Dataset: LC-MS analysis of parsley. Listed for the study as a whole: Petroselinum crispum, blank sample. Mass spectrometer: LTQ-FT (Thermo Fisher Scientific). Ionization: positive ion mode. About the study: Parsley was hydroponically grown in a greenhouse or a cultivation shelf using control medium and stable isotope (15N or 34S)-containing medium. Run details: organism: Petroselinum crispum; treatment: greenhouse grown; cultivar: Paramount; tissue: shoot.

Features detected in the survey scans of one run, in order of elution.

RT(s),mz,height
784,384.149,6.0e4
784,426.159,4.7e4
784,1048.286,1.9e4
786,388.181,2.1e5
786,525.121,1.7e5
786,307.102,1.0e5
786,829.280,6.5e4
786,1198.412,4.6e4
789,504.190,1.7e5
789,416.176,1.0e5
789,687.177,1.0e5
789,666.244,9.0e4
789,365.105,3.6e4
789,259.081,2.6e4
792,705.183,1.6e5
792,684.255,1.4e5
792,1026.367,4.7e4
796,489.193,1.7e5
796,145.049,7.6e4
796,432.169,3.9e4
799,1044.380,2.0e5
799,1065.310,1.7e5
799,475.177,3.7e4
801,783.213,6.6e4
801,1206.424,4.3e4
804,864.318,1.1e5
804,738.150,5.5e4
804,523.218,4.8e4
804,476.162,3.8e4
804,222.097,3.2e4
804,147.076,2.9e4
811,231.026,1.2e5
811,210.097,1.0e5
811,630.107,8.6e4
811,252.108,5.8e4
815,255.097,8.5e4
815,607.172,5.0e4
818,167.091,9.4e4
818,338.107,8.9e4
821,225.060,1.4e5
